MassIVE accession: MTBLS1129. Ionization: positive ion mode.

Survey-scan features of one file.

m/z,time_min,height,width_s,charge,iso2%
534.792,6.32,9.3e3,4,1,-
499.471,6.32,9.1e3,2,-,-
603.409,6.32,8.4e3,4,-,-
342.335,6.32,7.1e3,4,1,-
268.318,6.32,6.7e3,3,-,-
521.638,6.32,6.6e3,3,3,-
499.581,6.32,6.5e3,2,-,-
260.658,6.32,6.4e3,4,-,-
291.616,6.32,6.0e3,4,-,-
336.220,6.32,5.8e3,3,-,-
543.271,6.32,5.8e3,3,2,-
997.674,6.32,5.7e3,3,-,-
926.512,6.32,4.9e3,3,-,-
298.142,6.32,4.4e3,4,2,-
765.976,6.32,2.8e4,3,2,-
564.314,6.32,2.0e4,4,1,-
177.956,6.32,1.7e4,5,-,-
502.101,6.32,1.7e4,2,-,-
493.792,6.32,1.5e4,5,-,-
258.643,6.32,1.4e4,5,-,-
797.476,6.32,1.3e4,3,2,-
557.802,6.32,1.1e4,3,2,-
565.781,6.32,9.8e3,4,1,-
297.146,6.32,9.4e3,4,-,-
485.786,6.32,8.2e3,3,-,-
289.675,6.32,6.8e3,4,2,-
302.135,6.32,6.5e3,6,2,-
557.289,6.32,6.2e3,3,-,-
641.364,6.32,6.2e3,4,-,-
566.292,6.32,5.9e3,3,-,-
595.260,6.32,5.7e3,5,-,-
275.630,6.32,5.6e3,2,-,-
788.982,6.32,5.3e3,3,2,-
487.140,6.32,5.3e3,2,-,-
140.542,6.32,5.2e3,4,-,-
296.059,6.32,4.9e3,3,-,-
143.951,6.32,4.6e3,2,-,-
564.769,6.32,4.5e3,3,-,-
796.969,6.32,4.4e3,3,-,-
730.401,6.32,4.1e3,2,2,-
502.287,6.33,2.8e4,3,-,-
518.732,6.33,1.6e4,4,-,-
557.794,6.33,1.1e4,3,2,-
277.665,6.33,1.0e4,4,2,-
805.463,6.33,9.1e3,3,2,-
351.536,6.33,7.6e3,3,3,-
986.573,6.33,4.3e3,4,-,-
475.214,6.33,2.0e4,3,-,-
775.985,6.33,9.8e3,2,2,-
602.274,6.33,6.6e3,5,-,-
326.108,6.33,4.4e3,5,2,-
528.320,6.34,3.1e4,3,2,-
301.634,6.34,1.7e4,5,1,-
240.099,6.34,9.9e3,3,-,-
318.117,6.34,8.4e3,5,-,-
586.303,6.34,5.8e3,5,1,-
665.259,6.34,4.2e3,5,1,-
318.616,6.34,8.4e3,6,-,-
424.343,6.34,6.5e3,3,1,-
604.437,6.34,6.0e3,5,-,-
299.167,6.34,5.7e3,1,-,-
310.628,6.34,4.5e3,6,-,-
559.383,6.35,1.3e4,4,-,-
576.655,6.35,4.9e3,3,-,-
619.265,6.35,4.4e3,4,-,-
522.589,6.35,1.8e4,2,-,-
606.307,6.35,1.2e4,3,1,-
272.666,6.35,9.4e3,3,2,-
504.346,6.35,4.3e3,4,-,-
560.410,6.36,1.0e4,4,1,-
532.620,6.36,7.6e3,2,-,-
400.701,6.36,5.9e3,2,-,-
399.250,6.36,2.1e4,3,-,-
422.324,6.36,1.3e4,3,1,-
553.311,6.36,6.7e3,3,-,-
365.133,6.36,6.7e3,4,1,-
488.583,6.36,5.7e3,3,-,-
623.301,6.36,4.3e3,3,-,-
471.331,6.37,2.7e4,4,-,-
516.385,6.37,1.5e4,3,1,-
509.285,6.37,6.5e3,4,-,-
255.140,6.37,4.9e3,1,-,-
167.011,6.37,7.7e3,5,-,-
472.361,6.38,2.7e4,3,-,-
383.278,6.38,2.5e4,4,-,-
491.244,6.38,1.6e4,6,-,-
408.290,6.38,9.1e3,3,1,-
255.942,6.38,6.2e3,5,-,-
315.180,6.38,4.7e3,4,-,-
124.086,6.38,2.8e4,7,-,-
428.335,6.38,2.3e4,3,1,-
384.308,6.38,1.1e4,4,1,-
473.265,6.38,1.0e4,4,1,-
271.154,6.38,1.0e4,4,-,-
531.266,6.38,6.0e3,3,-,-
570.345,6.38,5.6e3,6,-,-
239.966,6.38,4.9e3,5,-,-
437.199,6.38,4.4e3,5,-,-
214.917,6.39,2.1e4,5,-,-
142.976,6.39,2.1e4,5,-,-
317.209,6.39,1.4e4,4,1,-
110.008,6.39,1.1e4,6,1,16
337.272,6.39,9.2e3,4,1,-
547.235,6.39,6.2e3,4,-,-
128.018,6.39,5.8e3,6,-,-
356.278,6.39,5.1e3,5,-,-
465.259,6.39,5.1e3,4,-,-
84.959,6.39,2.0e4,6,-,-
507.296,6.39,7.8e3,5,1,-
184.001,6.39,6.8e3,2,-,-
225.911,6.39,4.5e3,7,-,-
143.996,6.40,1.1e4,5,-,-
303.231,6.40,1.2e4,3,1,-
626.370,6.41,1.1e4,4,1,-
165.986,6.41,5.6e3,2,-,-
279.096,6.42,1.1e4,3,-,-
470.383,6.42,1.3e4,2,-,-
725.557,6.42,8.4e3,3,1,-
783.567,6.42,5.7e3,9,-,-
587.161,6.42,4.2e3,3,-,-
594.348,6.42,4.1e3,2,-,-
629.315,6.43,1.4e4,3,1,-
278.604,6.43,1.4e4,3,-,-
284.330,6.43,1.2e4,3,-,-
301.609,6.43,1.0e4,4,2,-
586.239,6.43,6.2e3,4,-,-
287.609,6.43,4.6e3,3,-,-
564.259,6.43,4.5e3,3,-,-
409.746,6.43,4.3e3,3,-,-
518.755,6.43,1.6e4,2,-,-
629.310,6.43,1.4e4,3,1,-
510.267,6.43,1.2e4,2,2,-
581.248,6.43,7.4e3,3,-,-
538.226,6.43,6.6e3,4,-,-
527.241,6.43,5.2e3,4,2,-
457.202,6.44,3.3e4,2,1,-
498.231,6.44,2.6e4,3,-,-
491.295,6.44,2.1e4,1,2,-
518.762,6.44,1.7e4,3,-,-
757.909,6.44,1.5e4,2,1,-
536.228,6.44,1.5e4,3,-,-
502.517,6.44,1.4e4,2,-,-
485.776,6.44,8.8e3,3,-,-
477.217,6.44,7.1e3,2,-,-
475.431,6.44,6.7e3,2,-,-
954.521,6.44,5.6e3,2,-,-
970.541,6.44,5.1e3,3,-,-
366.173,6.44,5.0e3,4,2,-
261.626,6.44,4.7e3,3,-,-
959.609,6.44,2.8e4,3,1,-
481.930,6.44,1.9e4,3,-,-
462.518,6.44,1.2e4,2,-,-
486.270,6.44,9.6e3,6,-,-
982.582,6.44,7.1e3,2,1,-
936.503,6.44,5.9e3,3,1,-
954.510,6.44,5.3e3,3,-,-
644.261,6.44,4.2e3,8,1,-
314.641,6.44,4.1e3,11,-,-
539.277,6.45,9.7e3,3,2,-
322.630,6.45,9.3e3,10,2,-
778.927,6.45,8.2e3,3,2,-
531.286,6.45,6.2e3,2,-,-
372.346,6.45,5.8e3,3,-,-
529.289,6.45,4.2e3,3,2,-
321.209,6.45,4.1e3,7,-,-
512.317,6.45,1.6e4,3,2,-
758.419,6.45,1.0e4,4,2,-
419.251,6.45,9.5e3,4,-,-
528.360,6.45,5.8e3,6,-,-
265.253,6.45,4.9e3,3,-,-
977.546,6.45,4.6e3,3,-,-
497.251,6.46,2.2e4,4,2,-
426.566,6.46,1.7e4,3,-,-
422.301,6.46,8.7e3,4,1,-
786.597,6.46,6.1e3,16,-,-
489.774,6.46,5.6e3,3,-,-
590.331,6.46,5.1e3,6,-,-
917.597,6.46,2.4e4,3,1,19
470.288,6.46,1.7e4,3,2,-
939.569,6.46,1.0e4,3,1,34
912.494,6.46,7.9e3,3,-,-
489.768,6.46,5.5e3,4,2,-
738.948,6.46,5.2e3,3,-,-
271.646,6.46,4.8e3,2,-,-
973.519,6.46,4.1e3,3,-,-
184.072,6.47,1.8e4,5,-,-
500.804,6.47,1.0e4,3,-,-
894.489,6.47,7.1e3,3,1,-
282.652,6.47,6.2e3,5,-,-
533.844,6.47,5.9e3,4,-,-
290.639,6.47,4.5e3,5,2,-
491.308,6.47,2.7e4,3,2,-
736.916,6.47,1.4e4,2,2,-
524.157,6.47,1.3e4,2,-,-
715.894,6.47,1.1e4,3,2,-
956.050,6.47,5.4e3,3,-,-
271.650,6.47,4.8e3,5,-,-
290.154,6.47,4.6e3,2,-,-
717.942,6.48,2.7e4,3,2,-
364.260,6.48,2.6e4,4,1,-
239.636,6.48,1.6e4,5,-,-
441.047,6.48,1.4e4,2,-,-
625.453,6.48,1.4e4,2,-,-
395.257,6.48,1.1e4,4,1,-
442.535,6.48,1.1e4,2,-,-
477.778,6.48,8.3e3,4,-,-
999.589,6.48,7.1e3,2,-,-
660.527,6.48,6.8e3,2,1,-
159.946,6.48,5.4e3,5,-,-
240.099,6.48,5.3e3,2,-,-
482.585,6.48,3.1e4,2,-,-
875.585,6.48,2.7e4,3,1,13
251.149,6.48,1.3e4,4,-,-
460.500,6.48,1.3e4,3,-,-
870.487,6.48,1.2e4,4,1,17
508.285,6.48,1.1e4,4,1,68
897.554,6.48,1.0e4,3,1,32
507.284,6.48,7.6e3,4,-,-
415.189,6.48,6.2e3,3,-,-
852.478,6.48,6.2e3,4,1,-
704.576,6.48,6.0e3,10,-,-
728.934,6.48,5.9e3,3,2,-
931.498,6.48,5.5e3,3,1,54
709.953,6.48,4.3e3,3,1,-
399.225,6.48,4.2e3,2,-,-
474.230,6.49,2.2e4,4,-,-
230.638,6.49,1.5e4,4,-,-
449.785,6.49,1.3e4,4,-,-
694.887,6.49,1.1e4,3,2,-
451.212,6.49,1.0e4,5,1,-
468.258,6.49,7.8e3,2,2,-
464.764,6.49,5.0e3,3,-,-
935.507,6.49,4.3e3,2,-,-
485.264,6.49,3.1e4,7,-,-
494.217,6.49,1.4e4,4,1,38
476.747,6.49,1.3e4,4,-,-
471.328,6.49,5.7e3,7,-,-
240.622,6.49,5.5e3,1,-,-
464.770,6.49,4.7e3,3,-,-
506.276,6.50,1.4e4,5,-,-
257.601,6.50,1.1e4,3,2,-
566.314,6.50,4.9e3,4,-,-
345.167,6.50,4.3e3,5,2,-
530.321,6.50,1.2e4,4,-,-
539.241,6.50,9.4e3,4,-,-
151.034,6.51,7.8e3,1,-,-
255.945,6.51,7.4e3,3,-,-
629.315,6.52,1.2e4,4,-,-
327.288,6.52,7.1e3,4,-,-
564.295,6.52,6.9e3,3,1,-
548.372,6.52,1.5e4,3,1,-
594.354,6.53,3.2e4,3,1,12
305.660,6.53,1.0e4,3,2,-
363.317,6.53,5.5e3,4,-,-
300.990,6.53,7.5e3,4,-,-
562.243,6.53,4.8e3,9,-,-
518.257,6.54,2.8e4,3,-,-
503.295,6.54,1.1e4,2,-,-
494.317,6.54,6.1e3,12,-,-
400.304,6.54,4.3e3,26,-,-
246.125,6.55,1.0e4,14,-,-
491.245,6.55,9.7e3,14,1,-
428.334,6.55,4.8e3,17,-,-
406.274,6.55,2.0e4,4,-,-
468.308,6.55,1.8e4,5,1,-
361.233,6.55,1.7e4,30,-,-
259.150,6.55,4.7e3,4,-,-
489.281,6.56,1.2e4,3,1,-
399.177,6.56,8.7e3,4,-,-
665.463,6.56,6.0e3,16,1,-
289.658,6.56,5.0e3,3,-,-
637.265,6.56,8.0e3,5,1,-
621.294,6.56,7.6e3,5,1,70
61.008,6.56,6.7e3,31,-,-
301.139,6.56,4.5e3,5,-,-
142.976,6.57,1.8e4,30,-,-
581.305,6.57,9.6e3,2,1,-
319.138,6.57,5.7e3,7,-,-
563.297,6.57,4.1e3,5,-,-
274.656,6.57,7.6e3,5,-,-
82.014,6.57,4.3e3,10,-,-
97.990,6.58,2.0e4,30,-,-
255.942,6.58,4.4e3,9,-,-
326.378,6.58,5.3e3,3,1,-
512.308,6.59,7.7e3,4,2,-
461.229,6.61,7.9e3,5,-,-
808.579,6.61,6.0e3,6,1,-
270.609,6.61,1.4e4,6,2,-
475.285,6.61,1.1e4,4,-,-
252.640,6.61,1.0e4,5,-,-
440.408,6.61,8.4e3,3,1,-
504.281,6.61,6.9e3,2,-,-
414.356,6.62,2.2e4,3,1,5
725.554,6.62,1.5e4,5,1,17
446.301,6.62,1.0e4,4,1,-
502.766,6.62,6.0e3,4,-,-
501.230,6.62,6.0e3,4,-,-
244.645,6.62,5.2e3,3,2,-
804.548,6.62,4.9e3,7,-,-
824.531,6.62,4.1e3,3,1,-
482.233,6.62,1.9e4,5,-,-
465.713,6.62,1.8e4,3,-,-
441.207,6.62,1.5e4,5,1,-
310.309,6.62,1.1e4,4,1,-
965.560,6.62,1.0e4,4,1,-
520.233,6.62,1.0e4,5,1,52
565.255,6.62,9.7e3,5,1,-
546.335,6.62,9.5e3,4,-,-
465.927,6.62,6.2e3,2,-,-
365.303,6.62,4.9e3,3,-,-
244.648,6.62,4.6e3,5,2,-
292.300,6.63,2.9e4,4,1,-
243.644,6.63,2.1e4,5,2,-
443.246,6.63,2.0e4,4,-,-
505.317,6.63,1.2e4,3,2,-
390.275,6.63,6.0e3,4,1,-
265.676,6.63,5.7e3,3,2,-
465.921,6.63,5.6e3,3,-,-
615.338,6.63,4.6e3,3,1,-
528.344,6.63,1.4e4,3,1,-
508.604,6.63,1.4e4,3,-,-
525.312,6.63,1.2e4,3,2,-
471.281,6.63,6.7e3,2,-,-
592.327,6.63,6.5e3,3,1,-
528.339,6.64,1.5e4,4,1,-
525.302,6.64,1.2e4,9,-,-
780.518,6.64,6.3e3,3,-,-
655.325,6.64,4.7e3,2,-,-
285.674,6.64,4.5e3,3,-,-
548.608,6.64,8.2e3,3,-,-
485.279,6.64,8.0e3,2,2,-
586.326,6.64,7.8e3,3,-,-
632.323,6.64,5.8e3,4,1,-
655.332,6.64,4.6e3,3,-,-
253.633,6.65,1.9e4,2,-,-
468.531,6.65,9.2e3,3,-,-
463.212,6.65,8.6e3,4,-,-
368.351,6.65,4.3e3,4,-,-
450.296,6.66,2.3e4,4,1,-
490.290,6.66,1.9e4,3,-,-
254.135,6.66,4.8e3,2,-,-
736.482,6.67,7.2e3,4,1,-
475.276,6.67,9.0e3,2,-,-
185.111,6.67,4.5e3,5,-,-
594.304,6.68,7.2e3,3,-,-
510.585,6.68,7.0e3,2,-,-
283.657,6.68,5.2e3,3,-,-
81.520,6.68,1.8e4,32,-,-
255.945,6.68,4.9e3,4,-,-
506.324,6.69,1.4e4,2,-,-
360.361,6.69,1.0e4,3,1,-
692.459,6.69,7.1e3,4,1,-
331.261,6.70,6.4e3,3,1,-
349.294,6.70,1.9e4,4,-,-
722.502,6.70,5.8e3,5,1,25
305.269,6.71,3.3e4,3,1,6
350.325,6.71,2.4e4,4,1,-
151.096,6.71,8.7e3,4,-,-
394.349,6.71,5.5e3,4,-,-
270.609,6.71,5.4e3,2,-,-
475.282,6.72,9.9e3,8,-,-
464.703,6.72,5.9e3,3,-,-
343.223,6.72,5.9e3,3,-,-
228.233,6.72,1.6e4,4,-,-
678.477,6.73,6.9e3,5,1,-
565.259,6.73,4.3e3,4,-,-
581.364,6.73,8.0e3,10,-,-
426.357,6.73,5.6e3,4,-,-
245.635,6.74,1.7e4,5,-,-
474.294,6.74,1.6e4,5,-,-
246.129,6.74,9.3e3,8,-,-
452.526,6.74,6.8e3,2,-,-
704.570,6.74,5.9e3,4,-,-
648.430,6.74,5.9e3,5,1,-
82.014,6.74,4.5e3,19,-,-
447.216,6.74,8.3e3,5,1,-
452.531,6.75,6.3e3,3,-,-
128.018,6.75,5.1e3,30,-,-
634.450,6.75,8.5e3,5,1,-
604.406,6.76,5.9e3,4,1,-
143.995,6.77,1.1e4,30,-,-
110.008,6.77,1.0e4,30,1,-
590.426,6.77,9.6e3,5,1,-
217.101,6.77,5.1e3,3,-,-
239.966,6.77,4.5e3,5,-,-
494.324,6.78,2.8e4,4,1,-
239.962,6.78,4.4e3,5,-,-
546.397,6.79,8.4e3,5,1,-
677.337,6.79,6.0e3,3,1,28
528.279,6.79,5.5e3,3,1,-
255.945,6.79,5.3e3,5,-,-
534.391,6.80,1.9e4,3,1,-
512.306,6.80,1.4e4,4,1,-
264.644,6.80,8.8e3,2,2,-
167.011,6.80,7.5e3,29,-,-
287.662,6.80,6.2e3,4,-,-
558.350,6.80,5.2e3,5,-,-
372.284,6.80,4.2e3,3,-,-
286.674,6.80,4.1e3,2,-,-
394.270,6.80,1.0e4,3,1,-
